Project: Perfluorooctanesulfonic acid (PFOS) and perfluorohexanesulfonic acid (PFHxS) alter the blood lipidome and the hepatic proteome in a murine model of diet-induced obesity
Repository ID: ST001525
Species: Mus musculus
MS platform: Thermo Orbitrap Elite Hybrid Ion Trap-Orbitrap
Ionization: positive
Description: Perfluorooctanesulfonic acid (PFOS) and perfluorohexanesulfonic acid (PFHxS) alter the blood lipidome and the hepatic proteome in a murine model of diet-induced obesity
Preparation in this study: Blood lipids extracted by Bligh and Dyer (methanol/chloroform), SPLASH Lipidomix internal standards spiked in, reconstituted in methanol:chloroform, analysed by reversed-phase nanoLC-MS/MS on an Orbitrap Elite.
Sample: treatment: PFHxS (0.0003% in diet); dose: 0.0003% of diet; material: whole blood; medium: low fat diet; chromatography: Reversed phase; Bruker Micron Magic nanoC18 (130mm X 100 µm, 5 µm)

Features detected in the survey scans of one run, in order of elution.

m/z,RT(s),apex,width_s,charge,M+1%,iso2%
488.872,1155,6.2e2,9,-,-,-
477.231,1156,6.5e3,14,1,24,-
673.833,1156,6.2e2,49,-,-,-
492.301,1161,7.9e2,9,-,-,-
437.236,1164,6.7e3,10,1,19,-
432.280,1164,6.1e3,10,1,15,-
415.254,1164,5.1e3,10,1,15,-
377.146,1167,1.3e3,10,-,-,-
399.128,1168,9.0e2,9,-,-,-
651.805,1168,7.7e2,15,-,-,-
434.882,1170,2.1e3,7,-,-,-
430.888,1171,4.9e3,12,1,10,-
428.891,1171,2.5e3,9,-,-,-
452.870,1171,1.5e3,7,-,-,-
450.873,1171,9.1e2,10,-,-,-
921.361,1171,6.7e2,20,-,-,-
920.859,1183,1.1e3,23,-,-,-
931.850,1183,7.4e2,23,2,76,-
521.848,1183,6.8e2,107,-,-,-
618.830,1188,8.9e2,32,-,-,-
639.832,1188,7.7e2,12,-,-,-
651.805,1188,6.8e2,23,1,56,-
481.834,1188,6.2e2,16,-,-,-
451.215,1189,6.1e2,9,-,-,-
452.881,1191,2.1e3,571,1,31,-
509.874,1191,1.6e3,29,-,-,-
379.916,1191,1.4e3,77,-,-,-
376.899,1191,1.1e3,178,-,-,-
594.852,1191,9.4e2,193,-,-,-
566.812,1191,8.1e2,34,-,-,-
787.781,1191,6.9e2,15,-,-,-
350.987,1191,6.5e2,14,-,-,-
794.802,1191,6.4e2,41,-,-,-
375.127,1191,6.1e2,17,-,-,-
477.231,1193,1.4e3,9,-,-,-
455.249,1194,8.6e2,8,-,-,-
1189.749,1194,7.4e2,23,-,-,-
461.877,1194,7.2e2,19,-,-,-
617.137,1196,6.7e2,80,-,-,-
697.850,1197,6.3e2,33,-,-,-
359.064,1199,6.6e2,45,-,-,-
703.867,1202,6.4e2,20,-,-,-
521.257,1203,1.3e4,12,1,22,5
516.301,1203,1.0e4,14,1,23,-
614.178,1203,6.7e2,22,-,-,-
499.275,1204,1.0e4,12,1,26,5
431.092,1204,1.6e3,166,-,-,-
872.818,1204,1.6e3,53,-,-,-
821.820,1210,6.6e2,85,-,-,-
597.132,1210,6.4e2,28,-,-,-
476.307,1213,1.1e4,11,1,24,-
459.280,1213,9.9e3,10,1,18,-
481.262,1213,8.7e3,11,1,27,-
736.843,1213,1.8e3,513,-,-,-
576.844,1213,6.9e2,70,-,-,-
692.406,1213,6.1e2,13,-,-,-
702.803,1215,6.6e2,11,-,-,-
430.888,1218,1.0e4,6,-,-,-
432.885,1218,8.6e3,6,-,-,-
428.891,1218,5.9e3,6,-,-,-
434.882,1218,3.6e3,6,-,-,-
454.867,1218,2.1e3,6,-,-,-
452.870,1218,2.0e3,6,-,-,-
450.873,1218,9.2e2,13,-,-,-
648.849,1218,7.1e2,63,-,-,-
580.124,1219,1.0e3,58,-,-,-
394.083,1219,6.2e2,37,-,-,-
515.891,1221,2.9e3,450,-,-,-
645.240,1222,8.6e2,12,-,-,-
667.222,1222,8.4e2,17,-,-,-
730.827,1225,1.4e3,321,-,-,-
640.284,1225,1.2e3,17,-,-,-
521.118,1226,7.3e2,192,-,-,-
393.298,1233,4.5e3,97,1,22,-
371.315,1233,1.9e3,28,1,24,-
600.290,1233,8.6e2,16,-,-,-
490.286,1235,7.9e2,6,-,-,-
432.885,1236,6.4e3,11,-,-,-
454.867,1236,2.0e3,9,-,-,-
452.870,1236,1.7e3,12,-,-,-
369.122,1236,8.8e2,16,-,-,-
495.241,1236,8.2e2,7,-,-,-
516.301,1240,1.2e3,17,-,-,-
481.262,1240,6.6e2,8,-,-,-
521.257,1241,1.7e3,20,1,41,-
499.275,1241,1.5e3,14,1,32,-
405.210,1241,9.0e2,19,-,-,-
381.022,1243,1.7e3,26,-,-,-
454.970,1246,7.9e2,20,-,-,-
403.003,1246,7.1e2,17,-,-,-
560.328,1247,2.1e4,13,1,25,5
543.301,1247,2.0e4,12,1,26,6
565.283,1247,1.7e4,13,1,27,5
355.085,1249,2.8e3,16,-,-,-
580.354,1249,9.1e2,13,-,-,-
450.873,1251,8.3e2,7,-,-,-
726.920,1251,7.1e2,34,-,-,-
433.889,1251,6.3e2,7,-,-,-
436.879,1251,6.2e2,15,-,-,-
357.082,1251,6.1e2,9,-,-,-
590.945,1253,6.7e2,18,-,-,-
520.333,1254,1.4e4,10,1,25,-
503.306,1254,1.1e4,10,1,20,-
525.288,1254,8.7e3,10,1,25,-
685.845,1262,7.8e2,78,-,-,-
845.799,1265,6.6e2,23,-,-,-
684.311,1269,9.9e2,26,-,-,-
430.888,1272,1.3e4,9,-,-,-
432.885,1272,1.2e4,9,-,-,-
428.891,1272,5.8e3,9,-,-,-
434.883,1272,4.6e3,9,-,-,-
452.870,1272,2.0e3,9,-,-,-
454.867,1272,1.5e3,10,-,-,-
821.821,1272,6.8e2,18,-,-,-
428.204,1274,2.8e3,12,-,-,-
534.312,1276,8.1e2,10,-,-,-
464.894,1282,1.2e3,127,-,-,-
1110.788,1282,6.3e2,39,-,-,-
543.301,1284,3.2e3,17,1,33,-
560.328,1284,2.5e3,16,1,34,-
394.083,1284,8.2e2,14,-,-,-
398.241,1284,6.9e2,33,-,-,-
566.287,1284,6.2e2,18,-,-,-
453.343,1286,2.0e3,14,-,-,-
499.275,1286,7.3e2,16,-,-,-
477.231,1286,6.2e2,14,-,-,-
653.143,1287,8.4e2,58,-,-,-
625.283,1287,6.9e2,7,-,-,-
425.215,1287,6.7e2,17,-,-,-
1138.750,1289,6.5e2,13,-,-,-
564.359,1293,2.0e4,11,1,29,5
547.332,1293,1.4e4,11,1,29,4
569.314,1293,9.8e3,12,1,29,-
350.207,1293,8.4e2,49,-,-,-
588.856,1293,8.0e2,69,-,-,-
522.114,1301,7.9e2,24,-,-,-
614.179,1301,7.7e2,123,-,-,-
418.033,1305,1.1e3,23,-,-,-
475.003,1305,7.7e2,90,-,-,-
466.141,1305,7.1e2,59,-,-,-
481.154,1305,6.8e2,41,-,-,-
469.081,1305,6.7e2,42,-,-,-
461.877,1305,6.3e2,38,-,-,-
381.022,1307,1.0e3,31,-,-,-
693.164,1307,7.9e2,9,-,-,-
469.106,1307,7.0e2,28,-,-,-
430.888,1308,1.9e4,6,1,12,90
428.891,1308,9.2e3,6,1,11,-
452.870,1308,6.9e3,6,-,-,-
434.882,1308,6.5e3,6,-,-,-
454.867,1308,5.5e3,6,-,-,-
450.873,1308,3.0e3,9,-,-,-
436.879,1308,1.4e3,24,-,-,-
394.301,1308,1.1e3,30,-,-,-
759.222,1308,1.0e3,52,1,64,-
728.337,1308,8.9e2,28,-,-,-
447.123,1310,3.5e3,183,-,-,-
654.125,1310,8.6e2,56,-,-,-
483.076,1310,6.7e2,74,-,-,-
724.831,1310,6.1e2,44,-,-,-
741.195,1311,1.7e3,168,-,-,-
459.172,1311,8.6e2,69,-,-,-
697.850,1311,6.8e2,26,-,-,-
419.316,1312,1.0e3,52,-,-,-
689.159,1312,7.4e2,82,-,-,-
464.894,1315,1.2e3,45,-,-,-
578.338,1315,9.8e2,16,-,-,-
593.158,1318,1.5e4,1450,-,-,-
356.073,1318,2.4e3,257,-,-,-
754.805,1318,6.5e2,61,-,-,-
668.407,1318,6.5e2,11,-,-,-
1002.777,1318,6.3e2,57,-,-,-
667.176,1321,5.2e3,168,1,61,34
587.327,1321,4.3e3,14,1,27,-
604.354,1321,4.2e3,16,1,26,-
609.309,1321,3.0e3,16,1,38,-
565.283,1321,1.8e3,12,-,-,-
543.301,1321,1.7e3,16,-,-,-
521.257,1321,1.7e3,20,-,-,-
499.275,1321,1.7e3,14,-,-,-
590.945,1321,1.3e3,24,-,-,-
454.970,1321,1.3e3,34,-,-,-
687.201,1321,1.1e3,22,-,-,-
742.196,1321,1.1e3,116,-,-,-
443.141,1321,9.0e2,40,-,-,-
477.230,1321,8.4e2,16,-,-,-
539.948,1321,7.7e2,31,-,-,-
566.828,1321,6.4e2,24,-,-,-
449.114,1323,2.2e3,453,1,27,-
405.210,1323,1.0e3,60,-,-,-
392.288,1323,9.5e2,29,-,-,-
417.209,1323,7.3e2,13,-,-,-
469.329,1323,7.3e2,61,-,-,-
581.102,1327,2.0e3,260,-,-,-
357.049,1327,1.4e3,426,-,-,-
726.920,1327,1.0e3,37,-,-,-
485.043,1327,8.0e2,13,-,-,-
617.137,1327,7.8e2,50,-,-,-
675.922,1327,7.6e2,32,-,-,-
591.359,1329,1.3e4,11,1,33,6
